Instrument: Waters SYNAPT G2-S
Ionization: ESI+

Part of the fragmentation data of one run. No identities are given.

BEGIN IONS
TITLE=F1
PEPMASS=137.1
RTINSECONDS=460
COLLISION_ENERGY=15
53.4 43
72.0 46
78.0 32
84.0 65
97.0 38
106.0 100
118.1 50
137.1 41
END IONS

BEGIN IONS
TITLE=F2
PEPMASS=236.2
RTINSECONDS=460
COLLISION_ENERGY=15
61.0 21
87.1 26
88.0 21
89.0 20
104.1 38
106.1 19
108.1 16
114.0 16
115.1 14
119.0 40
121.1 31
138.5 18
165.0 20
181.0 25
186.3 16
194.1 33
195.0 100
196.0 46
197.0 37
210.1 17
213.1 19
236.1 22
END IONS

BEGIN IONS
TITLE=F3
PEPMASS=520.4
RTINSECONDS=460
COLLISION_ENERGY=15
87.1 16
89.1 23
133.1 29
134.1 19
175.1 11
177.1 9
195.1 11
205.0 9
235.1 10
303.0 8
332.7 9
348.2 10
371.2 8
383.0 9
384.1 10
394.1 11
400.5 8
459.3 23
503.0 11
503.3 100
504.4 28
520.4 24
END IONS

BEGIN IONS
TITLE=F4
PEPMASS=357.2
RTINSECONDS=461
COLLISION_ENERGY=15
114.1 27
118.1 34
119.0 47
124.1 23
130.9 22
136.0 26
149.1 19
151.1 34
176.9 23
177.0 52
179.0 100
195.0 34
197.0 33
205.6 53
235.9 19
255.1 24
262.0 27
268.1 46
295.0 69
295.1 55
302.2 25
319.0 24
END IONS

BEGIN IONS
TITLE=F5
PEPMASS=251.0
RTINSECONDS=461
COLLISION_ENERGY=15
75.0 35
105.0 14
109.0 20
129.0 10
137.1 11
143.1 13
145.0 10
148.5 16
153.0 19
179.0 10
179.0 18
182.1 12
193.0 28
195.0 29
195.0 17
213.0 12
217.1 11
219.0 32
224.3 100
225.1 10
236.2 27
239.2 11
END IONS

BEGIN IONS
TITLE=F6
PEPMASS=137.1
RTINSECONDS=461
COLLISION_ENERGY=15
52.4 38
54.7 39
60.0 56
60.3 52
62.7 45
70.0 61
74.4 43
75.7 79
76.7 74
80.9 100
85.2 34
90.5 61
92.9 29
95.0 38
100.4 32
105.7 34
109.4 47
113.3 50
113.5 90
121.1 34
124.0 46
133.6 38
END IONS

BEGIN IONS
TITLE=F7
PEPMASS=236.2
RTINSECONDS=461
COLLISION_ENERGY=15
81.3 32
104.1 53
115.0 21
115.1 29
116.1 19
117.9 28
136.9 18
137.1 28
138.1 64
139.1 27
142.2 18
144.0 33
151.1 24
156.0 21
159.1 19
179.0 19
194.1 37
195.0 100
195.1 25
197.0 19
198.1 39
204.7 24
END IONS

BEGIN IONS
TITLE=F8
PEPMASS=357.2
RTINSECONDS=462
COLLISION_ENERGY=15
75.0 88
78.9 25
116.7 58
139.0 37
139.9 40
159.1 25
175.0 23
179.0 100
195.0 65
197.0 38
198.0 23
199.0 26
258.9 26
269.0 26
281.1 38
293.1 53
297.1 27
300.2 29
301.7 23
305.1 32
343.1 24
349.6 25
END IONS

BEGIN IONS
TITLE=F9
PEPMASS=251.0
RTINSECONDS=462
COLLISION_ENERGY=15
79.1 33
93.1 19
126.9 19
129.0 32
132.2 30
132.9 16
154.1 29
158.1 31
167.0 19
179.1 16
179.1 25
190.1 48
192.0 25
193.0 100
194.0 37
195.0 82
198.1 23
204.0 42
209.0 52
211.1 22
235.1 17
246.8 26
END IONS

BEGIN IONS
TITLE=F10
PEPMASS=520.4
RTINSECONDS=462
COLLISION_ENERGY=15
89.1 70
133.1 59
134.1 29
218.1 36
236.1 69
264.9 31
299.2 39
312.0 29
325.1 57
343.7 38
359.0 43
383.4 100
385.0 58
397.3 44
417.8 31
476.2 29
502.3 32
503.3 59
504.4 33
504.5 41
504.8 29
508.8 34
END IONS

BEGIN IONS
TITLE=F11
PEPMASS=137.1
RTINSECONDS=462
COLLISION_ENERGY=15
71.4 26
75.1 32
106.0 34
119.0 52
135.0 100
137.1 21
END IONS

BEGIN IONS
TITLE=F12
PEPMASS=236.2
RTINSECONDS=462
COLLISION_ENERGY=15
59.0 14
70.2 16
85.7 24
87.1 53
89.0 14
115.1 26
115.1 20
117.0 15
124.0 18
135.0 15
137.1 14
137.1 58
145.0 14
156.0 14
156.0 16
158.1 17
176.0 17
190.1 14
195.0 100
198.6 24
236.1 14
236.2 16
END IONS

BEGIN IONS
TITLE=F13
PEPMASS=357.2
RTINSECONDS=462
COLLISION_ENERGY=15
79.0 21
81.1 27
119.0 14
119.1 20
124.0 14
153.0 14
175.0 23
175.1 15
179.0 100
193.0 21
200.0 16
230.5 19
251.0 13
259.1 19
293.1 21
293.1 31
300.0 49
312.5 18
315.4 38
317.2 19
337.9 14
339.3 14
END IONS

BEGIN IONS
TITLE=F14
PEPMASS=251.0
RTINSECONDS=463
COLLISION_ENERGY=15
115.0 70
116.9 21
117.0 30
123.0 52
126.9 53
135.0 77
135.1 29
154.1 33
155.0 26
155.1 20
159.1 49
173.0 37
180.0 35
193.0 36
194.0 23
195.0 100
195.0 29
195.1 34
210.0 23
210.1 20
232.1 28
251.2 29
END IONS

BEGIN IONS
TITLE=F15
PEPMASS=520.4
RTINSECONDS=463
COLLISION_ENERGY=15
89.1 47
177.1 40
187.9 44
247.1 48
267.0 38
293.1 29
308.9 38
312.9 30
316.1 44
327.7 28
363.9 29
386.0 38
387.1 45
415.3 52
490.1 38
498.2 39
503.3 44
504.4 100
506.2 42
512.2 97
520.0 65
520.4 32
END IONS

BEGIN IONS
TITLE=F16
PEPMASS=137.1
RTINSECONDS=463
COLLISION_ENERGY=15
50.7 36
52.9 30
54.3 34
56.7 79
57.0 44
70.6 35
75.1 23
84.4 73
85.7 36
89.2 81
89.5 32
90.0 37
91.5 34
93.4 61
97.5 34
100.1 24
108.9 42
112.8 43
118.1 37
119.7 100
123.8 46
133.5 50
END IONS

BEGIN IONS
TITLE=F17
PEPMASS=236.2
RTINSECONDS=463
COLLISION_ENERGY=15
61.5 19
67.0 28
75.0 24
87.1 56
89.0 32
104.1 32
105.0 36
105.0 48
107.0 20
115.1 19
118.0 20
119.0 25
137.1 88
139.0 22
152.1 28
168.0 21
180.3 27
195.0 100
206.1 22
218.6 34
225.6 51
236.2 24
END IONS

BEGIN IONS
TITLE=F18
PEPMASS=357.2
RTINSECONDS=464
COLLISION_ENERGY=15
79.6 36
119.0 45
151.0 47
151.0 50
152.1 61
176.9 40
178.1 39
179.0 90
180.2 44
197.1 38
199.0 44
206.7 65
213.1 95
235.1 49
236.9 47
241.0 43
245.5 58
293.1 100
295.0 64
341.1 45
357.2 58
357.5 36
END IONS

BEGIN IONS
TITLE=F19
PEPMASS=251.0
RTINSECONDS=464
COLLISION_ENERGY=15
101.0 42
103.8 57
121.0 25
126.9 32
129.0 22
132.1 19
143.1 34
148.9 17
171.0 25
172.9 63
183.0 42
185.5 18
193.0 100
193.1 17
195.0 20
195.5 30
196.1 17
204.9 18
205.8 34
226.1 25
227.1 33
232.2 34
END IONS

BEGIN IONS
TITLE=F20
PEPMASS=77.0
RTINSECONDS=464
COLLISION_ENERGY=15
61.7 75
74.8 100
END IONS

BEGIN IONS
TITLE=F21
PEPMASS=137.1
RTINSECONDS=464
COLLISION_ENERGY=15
71.8 33
84.9 38
85.0 91
91.1 100
99.0 29
115.0 59
137.1 72
END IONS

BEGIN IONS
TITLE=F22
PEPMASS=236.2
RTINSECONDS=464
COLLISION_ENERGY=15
62.9 21
77.0 19
87.0 27
87.1 68
89.0 17
107.1 14
115.1 15
135.0 26
137.1 45
151.1 19
156.0 16
161.0 16
165.0 23
165.1 13
177.0 14
194.1 17
195.0 100
195.1 17
196.0 41
197.0 15
198.1 14
214.1 15
END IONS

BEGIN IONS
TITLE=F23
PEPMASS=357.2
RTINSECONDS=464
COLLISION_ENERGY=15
119.0 57
120.0 13
120.1 15
151.1 16
164.9 30
166.1 16
175.0 20
178.1 24
179.0 100
180.0 28
181.0 17
193.1 15
197.1 18
199.0 21
288.9 27
293.1 56
295.0 28
328.0 13
329.0 17
339.1 13
357.2 14
357.3 14
END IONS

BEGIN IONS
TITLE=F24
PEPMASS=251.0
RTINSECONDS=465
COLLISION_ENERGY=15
95.1 37
105.1 24
107.0 35
126.9 35
129.0 26
130.9 55
141.4 28
152.0 27
163.5 74
172.9 75
177.1 24
179.0 29
191.0 42
193.0 100
193.1 51
195.0 98
195.1 26
196.1 40
219.9 22
224.1 31
230.9 23
236.2 38
END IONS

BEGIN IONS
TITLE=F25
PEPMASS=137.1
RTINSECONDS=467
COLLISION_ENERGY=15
72.3 23
72.3 94
92.1 100
119.0 36
END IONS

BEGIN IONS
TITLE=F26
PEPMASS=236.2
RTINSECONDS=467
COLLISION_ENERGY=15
75.0 27
87.1 80
104.1 15
105.0 16
114.0 16
115.1 23
119.1 23
123.5 20
126.0 15
137.1 18
144.0 21
165.0 15
165.5 17
167.0 19
171.1 21
193.0 13
195.0 100
196.0 31
197.0 33
206.5 16
213.1 20
236.4 16
END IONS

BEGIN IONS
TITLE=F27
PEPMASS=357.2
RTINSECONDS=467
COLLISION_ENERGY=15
100.9 43
122.1 52
124.3 79
132.1 63
134.1 57
134.1 69
137.0 98
151.1 38
159.1 44
166.9 57
175.0 64
179.0 94
182.1 40
197.1 70
217.1 40
255.1 44
264.9 41
272.0 57
293.1 100
296.9 55
297.1 53
327.0 56
END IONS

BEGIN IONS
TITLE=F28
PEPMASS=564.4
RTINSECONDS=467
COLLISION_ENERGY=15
89.1 88
133.1 40
136.1 22
207.9 12
250.9 18
265.2 33
312.8 12
349.9 27
355.0 15
355.1 15
370.1 33
426.2 12
430.0 13
485.3 18
491.1 12
496.6 23
503.4 26
504.1 12
547.4 100
555.8 12
564.4 38
564.4 28
END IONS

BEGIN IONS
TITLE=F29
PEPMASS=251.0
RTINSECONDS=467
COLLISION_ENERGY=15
67.1 39
103.0 67
110.1 33
119.0 30
131.1 63
132.9 30
135.0 72
157.1 34
163.0 36
181.1 45
191.1 42
193.0 27
194.0 52
195.0 57
195.0 58
195.0 100
205.1 55
213.1 39
217.1 27
230.1 34
235.1 31
235.2 30
END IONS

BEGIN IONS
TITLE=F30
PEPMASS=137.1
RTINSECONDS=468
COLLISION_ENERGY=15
115.0 30
124.0 100
END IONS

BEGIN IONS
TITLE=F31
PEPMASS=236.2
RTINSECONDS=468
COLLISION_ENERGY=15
79.1 9
88.0 21
103.1 18
105.0 13
107.0 10
108.6 11
114.5 23
115.1 16
115.1 14
116.1 11
123.0 8
137.1 18
139.0 14
163.5 14
177.0 17
195.0 100
196.0 23
196.1 17
197.0 13
199.0 11
219.0 16
221.1 13
END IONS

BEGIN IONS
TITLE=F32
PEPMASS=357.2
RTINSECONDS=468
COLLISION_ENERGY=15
119.0 31
151.1 15
161.0 15
163.1 22
176.1 15
178.1 23
179.0 24
180.9 24
195.0 29
195.0 35
205.1 23
221.1 17
224.1 15
225.0 15
227.1 20
246.0 15
255.1 23
263.0 16
277.0 19
293.1 100
295.0 15
326.3 23
END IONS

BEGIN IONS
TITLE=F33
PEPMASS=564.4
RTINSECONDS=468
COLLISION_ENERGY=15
89.1 22
127.8 100
133.1 20
229.0 25
236.1 34
292.1 27
305.0 23
331.1 53
335.0 21
410.3 41
425.0 23
429.1 25
443.0 30
447.4 27
451.7 58
460.2 28
481.1 24
481.3 26
494.2 39
511.8 26
536.9 22
564.4 52
END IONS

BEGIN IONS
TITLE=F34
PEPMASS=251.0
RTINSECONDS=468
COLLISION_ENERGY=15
65.5 36
105.0 50
130.9 99
131.9 41
149.0 36
151.1 64
155.0 52
172.9 38
173.0 37
178.0 87
187.1 66
188.9 48
191.0 33
193.0 42
194.0 100
195.0 38
195.1 48
196.0 65
198.1 64
203.1 38
209.5 58
251.1 75
END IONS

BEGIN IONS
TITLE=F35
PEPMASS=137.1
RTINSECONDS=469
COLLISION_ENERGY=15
60.5 100
65.2 39
70.0 37
70.9 40
71.8 39
73.2 41
75.9 33
78.5 94
79.2 32
81.9 34
84.5 32
94.4 35
99.2 55
101.7 39
103.3 37
108.3 31
113.1 27
113.4 76
121.4 30
121.9 25
128.4 41
137.3 31
END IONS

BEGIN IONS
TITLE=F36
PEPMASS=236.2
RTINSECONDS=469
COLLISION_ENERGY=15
51.3 21
59.0 14
61.0 36
67.5 20
77.0 16
87.0 16
87.1 50
89.0 23
104.1 17
107.1 18
115.0 19
115.1 27
115.1 19
119.0 23
135.5 21
137.1 68
147.5 16
159.1 20
195.0 100
207.1 26
208.1 18
226.7 17
END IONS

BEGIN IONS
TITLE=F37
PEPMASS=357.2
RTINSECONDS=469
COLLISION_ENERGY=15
72.9 23
119.0 26
124.0 22
125.0 32
134.0 33
151.1 41
175.0 29
178.1 26
179.0 100
195.0 87
197.0 24
221.0 23
249.1 43
257.9 26
288.5 39
293.1 21
293.1 22
294.1 29
295.1 36
300.1 32
341.1 21
343.9 23
END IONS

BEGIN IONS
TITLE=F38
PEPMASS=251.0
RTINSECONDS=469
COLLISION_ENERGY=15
91.1 64
94.1 38
95.1 29
122.9 36
129.0 48
129.2 100
137.0 35
139.1 28
172.9 30
191.0 28
193.6 36
194.0 27
195.0 85
195.0 97
196.1 34
205.1 32
209.0 28
212.1 56
224.0 60
228.5 62
234.6 28
251.2 37
END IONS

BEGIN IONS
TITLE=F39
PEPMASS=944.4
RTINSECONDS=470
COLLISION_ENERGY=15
126.1 23
138.1 60
144.1 21
145.1 6
151.0 11
168.1 18
179.0 22
186.1 28
204.1 52
246.1 7
256.1 6
316.1 11
358.1 100
359.1 10
366.2 28
376.2 12
538.2 17
580.3 7
741.3 18
807.7 6
841.9 7
944.4 19
END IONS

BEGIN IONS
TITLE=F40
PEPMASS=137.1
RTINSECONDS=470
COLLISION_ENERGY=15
71.7 38
76.2 100
77.0 91
END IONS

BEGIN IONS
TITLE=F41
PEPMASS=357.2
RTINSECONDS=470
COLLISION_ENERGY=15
92.1 82
105.0 43
105.0 39
107.1 36
119.0 31
119.1 39
133.1 46
151.1 100
153.2 39
179.0 92
195.0 94
199.0 62
214.1 34
237.1 34
241.0 35
252.0 41
269.1 41
293.1 81
295.0 52
297.1 34
329.0 33
342.0 34
END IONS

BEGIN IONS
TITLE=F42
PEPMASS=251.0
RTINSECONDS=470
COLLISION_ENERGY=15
54.8 16
93.1 21
101.2 16
115.1 29
116.1 16
126.9 48
134.5 45
135.0 19
135.0 29
140.1 30
145.5 45
162.9 15
171.1 17
178.4 19
191.3 15
193.0 37
193.2 36
195.0 100
195.0 35
213.1 15
215.0 26
233.1 19
END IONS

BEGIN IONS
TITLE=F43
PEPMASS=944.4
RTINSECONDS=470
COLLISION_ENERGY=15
84.1 18
126.1 27
138.1 68
144.1 73
168.1 14
178.1 12
179.0 23
186.1 36
196.1 10
204.1 78
316.1 16
340.1 19
358.1 100
359.1 29
366.2 18
376.2 21
456.7 14
521.2 19
741.3 18
741.3 19
824.1 11
944.4 65
END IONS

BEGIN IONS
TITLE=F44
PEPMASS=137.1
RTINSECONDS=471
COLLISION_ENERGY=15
52.7 54
56.9 46
61.2 48
65.7 62
69.1 94
75.6 90
76.4 77
77.9 96
81.3 86
82.2 45
95.3 100
95.9 68
98.1 45
99.9 71
100.0 37
104.6 79
107.5 71
108.4 77
117.4 79
127.3 64
129.0 60
134.1 36
END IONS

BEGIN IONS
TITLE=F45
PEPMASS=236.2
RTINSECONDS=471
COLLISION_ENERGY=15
74.1 17
89.0 18
91.1 14
106.5 19
115.1 9
119.0 16
123.5 10
126.5 13
137.1 18
138.1 15
145.0 11
157.0 10
165.0 21
165.5 10
170.5 32
194.9 10
195.0 100
196.0 30
219.2 10
220.7 10
220.9 11
222.9 10
END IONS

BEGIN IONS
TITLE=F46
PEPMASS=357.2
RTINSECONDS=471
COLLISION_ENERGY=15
65.8 48
91.1 69
122.1 32
123.1 59
135.1 32
146.1 29
151.1 36
175.0 46
179.0 100
181.0 38
182.1 25
196.0 25
197.0 27
197.1 31
224.9 36
239.8 27
250.4 44
292.5 58
293.1 48
294.1 35
295.1 34
295.2 38
END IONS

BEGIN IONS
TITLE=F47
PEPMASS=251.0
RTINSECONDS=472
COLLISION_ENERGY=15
66.9 41
103.0 33
119.0 35
121.0 41
122.1 43
126.9 86
161.0 41
172.1 55
173.9 31
192.9 44
193.0 59
195.0 100
195.0 39
195.1 28
195.1 33
196.0 75
199.1 31
200.5 36
211.1 29
213.0 54
224.8 39
237.1 37
END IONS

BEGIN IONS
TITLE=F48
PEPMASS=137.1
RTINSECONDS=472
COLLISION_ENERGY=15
88.0 100
97.0 59
115.0 77
123.0 81
131.1 80
137.1 20
END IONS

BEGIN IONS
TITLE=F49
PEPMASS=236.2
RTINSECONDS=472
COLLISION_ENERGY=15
87.1 24
89.0 15
95.1 8
99.3 8
104.1 18
115.1 10
117.0 10
131.0 15
134.0 8
135.8 9
136.5 11
137.1 14
137.1 20
149.0 9
151.1 10
177.0 7
181.0 8
195.0 100
196.0 7
213.1 29
236.2 9
236.2 10
END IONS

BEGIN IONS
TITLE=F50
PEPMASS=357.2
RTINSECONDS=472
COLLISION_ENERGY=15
112.0 37
119.0 100
121.0 37
134.9 61
137.1 48
151.1 91
175.0 94
179.0 79
179.1 50
184.9 90
189.9 40
195.0 87
214.1 43
238.1 41
255.1 41
264.2 48
293.1 34
293.1 34
293.9 65
294.1 38
295.1 49
312.2 37
END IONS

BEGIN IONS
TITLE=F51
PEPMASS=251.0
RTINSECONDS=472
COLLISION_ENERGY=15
117.1 53
121.1 45
126.9 100
129.0 80
141.1 36
159.1 92
165.1 44
172.9 55
173.1 63
177.0 47
181.1 56
182.0 41
185.1 59
193.0 67
194.0 46
195.0 98
195.0 72
195.0 42
211.1 46
213.1 64
235.9 41
251.1 39
END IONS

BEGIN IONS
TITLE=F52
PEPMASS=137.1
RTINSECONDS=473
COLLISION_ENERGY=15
51.9 66
53.7 43
56.5 77
57.2 89
62.4 39
66.6 100
70.0 31
75.3 40
76.3 42
96.1 54
101.4 49
105.8 39
107.4 45
107.5 80
110.3 68
110.7 45
117.3 77
118.0 51
125.5 52
131.0 45
132.5 44
133.1 40
END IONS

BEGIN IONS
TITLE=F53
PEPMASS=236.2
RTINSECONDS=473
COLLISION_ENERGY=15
87.1 24
89.0 28
104.1 13
114.0 31
114.5 15
115.0 15
115.1 24
118.0 14
136.0 15
137.1 39
143.3 15
167.0 13
176.9 12
178.1 12
181.0 12
195.0 100
195.1 24
196.0 26
200.0 16
215.2 14
220.5 15
234.0 66
END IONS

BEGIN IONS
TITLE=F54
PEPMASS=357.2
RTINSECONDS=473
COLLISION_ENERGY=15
67.1 30
96.6 21
121.0 37
135.1 25
152.1 34
164.1 30
179.0 100
196.0 20
196.1 25
197.0 22
237.0 25
239.1 33
239.1 22
245.2 23
255.1 44
278.0 26
279.3 32
284.0 45
293.1 34
306.1 22
316.2 24
334.2 37
END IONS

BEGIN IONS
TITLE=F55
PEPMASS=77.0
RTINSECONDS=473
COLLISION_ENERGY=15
66.3 100
END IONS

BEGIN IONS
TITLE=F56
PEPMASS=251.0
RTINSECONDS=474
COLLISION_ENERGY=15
61.0 18
82.1 13
114.0 26
129.1 12
135.0 13
137.1 16
140.0 18
147.0 25
167.1 14
172.9 33
188.2 14
191.1 23
193.0 32
193.0 58
193.0 14
194.0 21
195.0 57
195.0 14
195.0 100
197.0 26
213.1 16
235.8 17
END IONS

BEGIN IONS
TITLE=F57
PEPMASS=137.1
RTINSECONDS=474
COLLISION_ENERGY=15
58.3 42
93.0 78
98.0 57
108.2 19
117.0 30
124.1 36
137.1 100
END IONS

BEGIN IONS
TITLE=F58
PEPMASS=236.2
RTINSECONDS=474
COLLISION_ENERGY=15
59.0 12
87.1 14
89.0 13
92.8 13
96.0 13
100.6 11
104.1 28
114.0 24
115.1 11
129.1 9
135.0 12
137.1 31
144.1 17
151.1 12
167.0 15
171.1 19
195.0 100
196.0 14
196.0 9
197.0 11
197.0 20
213.1 9
END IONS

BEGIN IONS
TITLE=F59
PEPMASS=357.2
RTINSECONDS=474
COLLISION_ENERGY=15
91.1 22
119.0 30
139.0 33
166.0 29
178.7 28
179.0 100
180.1 26
193.1 27
195.0 44
195.1 25
215.1 22
224.2 39
238.1 22
241.1 31
263.0 35
293.1 64
294.1 29
295.0 31
321.2 26
351.4 88
357.0 23
357.3 42
END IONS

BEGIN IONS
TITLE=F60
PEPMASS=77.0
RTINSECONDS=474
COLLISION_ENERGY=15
52.4 43
61.6 100
END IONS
